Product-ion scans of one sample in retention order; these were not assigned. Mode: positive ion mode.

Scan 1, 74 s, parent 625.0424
strong (>30%): 622.0306
medium (5-30%): 623.0338 540.0061 477.9923
weak (<5%): 558.0215 541.0070 393.9708 455.9879 475.9960

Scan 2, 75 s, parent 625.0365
strong (>30%): 622.0200
medium (5-30%): 623.0225 540.0029 477.9872 393.9714 558.0152 541.0049
weak (<5%): 415.9713 475.9984 455.9887

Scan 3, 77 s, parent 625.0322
strong (>30%): 622.0277
medium (5-30%): 623.0307 540.0051 477.9922
weak (<5%): 558.0181 621.9473 393.9704 475.9904 541.0056 413.9762

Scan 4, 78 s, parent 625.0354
strong (>30%): 622.0292
medium (5-30%): 623.0342 540.0066 477.9883
weak (<5%): 558.0178 393.9724 475.9890 413.9766 455.9863 541.0084

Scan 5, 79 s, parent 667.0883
strong (>30%): 622.0286
medium (5-30%): 540.0145 623.0288 477.9946 624.0215 334.9572 139.0517 539.9715 495.9787

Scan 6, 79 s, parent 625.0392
strong (>30%): 622.0265
medium (5-30%): 623.0291 540.0039 477.9913 558.0131
weak (<5%): 393.9703 475.9921 541.0051 331.9516 455.9858

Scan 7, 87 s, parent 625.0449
strong (>30%): 622.0295
medium (5-30%): 623.0341 540.0067 477.9897 558.0161
weak (<5%): 475.9960 393.9727 541.0142 331.9571 455.9882

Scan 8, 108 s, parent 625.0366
strong (>30%): 622.0292
medium (5-30%): 623.0323 540.0062
weak (<5%): 558.0174 477.9875 541.0101 475.9954 393.9727 415.9691 413.9741

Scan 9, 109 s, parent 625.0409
strong (>30%): 622.0245
medium (5-30%): 623.0285 540.0024 477.9893
weak (<5%): 393.9712 558.0168 455.9836 541.0051 415.9780 475.9872

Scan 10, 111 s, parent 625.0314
strong (>30%): 622.0256
medium (5-30%): 623.0293 540.0015
weak (<5%): 558.0132 477.9904 393.9660 541.0015 475.9903

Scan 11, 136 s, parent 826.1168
strong (>30%): 188.0696 622.0259 205.0972
medium (5-30%): 623.0387 189.0717 624.0688 621.8976 644.0037 555.5666 666.0249

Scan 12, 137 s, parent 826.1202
strong (>30%): 622.0297 188.0704
medium (5-30%): 205.0956 623.0345
weak (<5%): 188.0378 189.0748 206.0959 146.0561

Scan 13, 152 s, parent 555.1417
strong (>30%): 248.0592 179.0464
medium (5-30%): 153.0338 249.0614 220.0715 233.0590 167.0977 198.0587 351.0756 206.0532

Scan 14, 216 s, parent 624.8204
strong (>30%): 622.0264
medium (5-30%): 623.0294 540.0063 477.9868
weak (<5%): 129.1016 558.0139 393.9727 455.9913 475.9918 541.0118

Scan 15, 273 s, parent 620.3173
strong (>30%): 540.0093 477.9885
medium (5-30%): 558.0172 475.9947 393.9745 455.9837 351.9576 413.9765 415.9742 331.9554

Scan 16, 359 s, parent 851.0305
strong (>30%): 437.1924
medium (5-30%): 438.1949 415.2098 416.2142 439.2010
weak (<5%): 417.2141 119.0849 433.2412

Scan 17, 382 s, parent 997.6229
strong (>30%): 184.0729 520.3336
medium (5-30%): 238.1191 337.2755 460.2836 526.2907 520.2350 361.2687 521.3618 478.2892

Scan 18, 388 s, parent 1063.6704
strong (>30%): 520.3417 544.3401 104.1068 1063.6771
medium (5-30%): 545.3417 542.3209 184.0731 521.3467 522.3519 546.3492

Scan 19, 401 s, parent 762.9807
strong (>30%): 104.1071 184.0739 518.3179
medium (5-30%): 496.3459 762.9804 760.5661 478.3326 519.3193
weak (<5%): 86.0967 460.2512

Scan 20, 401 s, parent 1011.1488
strong (>30%): 518.3214 496.3380 104.1066
medium (5-30%): 519.3208 1011.1453 184.0712 518.2591 497.3637 520.3427 991.6573

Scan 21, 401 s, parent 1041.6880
strong (>30%): 496.3382 546.3547 497.3390
medium (5-30%): 518.3240 104.1078 1041.6880 184.0731 547.3557 498.3484 519.3185

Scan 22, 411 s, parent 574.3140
strong (>30%): 184.0729
medium (5-30%): 185.0791 389.3087 125.0019 186.0800 121.1026
weak (<5%): 104.1071 119.0795 224.9587 242.1984

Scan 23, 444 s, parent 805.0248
strong (>30%): 184.0722
medium (5-30%): 546.3522
weak (<5%): 547.3488 324.0882 186.0714 525.3698 184.0302 104.1034

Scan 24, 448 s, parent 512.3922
strong (>30%): 312.2882 255.2291
medium (5-30%): 313.2867 102.0870 184.0757 123.1181 256.2367 123.0922 314.2918 280.2976

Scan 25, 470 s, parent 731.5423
strong (>30%): 377.2654 184.0726
medium (5-30%): 378.2697
weak (<5%): 379.2714 185.0766

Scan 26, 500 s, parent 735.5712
strong (>30%): 379.2810 184.0725
medium (5-30%): 380.2844
weak (<5%): 381.2890 185.0763

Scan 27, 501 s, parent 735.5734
strong (>30%): 379.2804 184.0723
medium (5-30%): 380.2831 185.0748
weak (<5%): 381.2882

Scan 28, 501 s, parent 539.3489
strong (>30%): 539.3445
medium (5-30%): 409.2833 340.3319 301.1254 341.3260 521.3475 137.0705 149.1125
weak (<5%): 410.2759 252.0794

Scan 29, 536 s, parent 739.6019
strong (>30%): 381.2965 184.0725
medium (5-30%): 382.3004 440.3422 185.0800
weak (<5%): 97.1003 164.0053 184.0481 382.2447 381.2254

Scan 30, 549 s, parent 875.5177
strong (>30%): 283.9998 268.0055
medium (5-30%): 184.0727 284.9987 575.4991 322.0154 305.9810 562.2706 281.9909 576.5055

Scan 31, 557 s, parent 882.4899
strong (>30%): 305.9805
medium (5-30%): 880.4803 284.0008 284.9987 306.9778 267.9925 303.9894 882.4830 104.1068 270.0059

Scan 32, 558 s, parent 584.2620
strong (>30%): 299.1379 286.1319
medium (5-30%): 300.1381 227.1156 287.1361
weak (<5%): 271.1418 584.2656 288.1379 269.1052 285.1146

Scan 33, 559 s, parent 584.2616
strong (>30%): 299.1394 286.1315
medium (5-30%): 300.1433 269.1061 227.1135 287.1330
weak (<5%): 301.1496 210.0889 271.1399 256.1231

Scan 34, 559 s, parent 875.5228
strong (>30%): 283.9977 268.0028
medium (5-30%): 184.0733 575.5037 576.5020 305.9855 269.0073 284.9946 285.9936 322.0105

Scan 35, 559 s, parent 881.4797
strong (>30%): 305.9803
medium (5-30%): 283.9940 267.9966 881.4924 306.9872 109.1014 307.9754 289.9821 577.5216 283.0184

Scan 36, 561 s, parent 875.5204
strong (>30%): 283.9998 268.0043
medium (5-30%): 575.4957 322.0136 184.0750 305.9826 104.1048 283.9616 284.9987 506.2305

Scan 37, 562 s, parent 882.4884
strong (>30%): 305.9816
medium (5-30%): 284.0013 882.4939 880.4830 603.5313 322.0151 283.0187 268.0070 307.9985 609.2309

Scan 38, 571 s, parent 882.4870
strong (>30%): 305.9791
medium (5-30%): 283.9972 268.0069 882.5002 322.0150 306.9895 283.0185 184.0727 306.9704 603.5413

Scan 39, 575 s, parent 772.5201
strong (>30%): 184.0726
medium (5-30%): 185.0757 629.5446 164.0090 385.2685 120.9585 95.0877 341.3006 339.2834 727.4836

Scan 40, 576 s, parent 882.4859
strong (>30%): 305.9797 283.9959
medium (5-30%): 268.0011 306.9794 880.4726 285.9957 281.9787 322.0121 284.9961 265.9538

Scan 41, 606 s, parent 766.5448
strong (>30%): 184.0725
medium (5-30%): 339.2909 625.5189 626.5311 395.3404 81.0708 627.5148 185.0754 577.5333
weak (<5%): 203.1784

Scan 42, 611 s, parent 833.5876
strong (>30%): 184.0730
medium (5-30%): 651.5328 284.0020 207.9967 284.9774 125.0070 146.9819 341.3054 267.2638 95.0864

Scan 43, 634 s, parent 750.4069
strong (>30%): 709.3778 711.3764 710.3825
medium (5-30%): 184.0712 712.3843 385.2747 709.3061 711.2894
weak (<5%): 709.2646 693.3530

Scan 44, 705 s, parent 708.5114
strong (>30%): 551.3278 607.3912 495.2654 663.4510 608.3940 552.3325
medium (5-30%): 496.2682 664.4580 439.2036 609.3952

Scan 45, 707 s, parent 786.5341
strong (>30%): 124.0869 184.0719
medium (5-30%): 551.3242 663.4515 607.3870 664.4504 125.0886 146.9857 608.3982 495.2688

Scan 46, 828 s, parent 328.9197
strong (>30%): 226.8920 215.9004 224.8966 172.8628 208.8830 197.8891
medium (5-30%): 202.8708 282.8830 225.8976 227.8953

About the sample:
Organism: Mus musculus
Acquired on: maXis
Background: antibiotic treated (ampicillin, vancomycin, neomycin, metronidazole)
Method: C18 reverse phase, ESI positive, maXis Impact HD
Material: esophagus
Treatment: gavage of Taurocholic acid
Health: healthy
Extract: methanol-water (7:3)
Dataset: Antibiotic Mice All Tissue
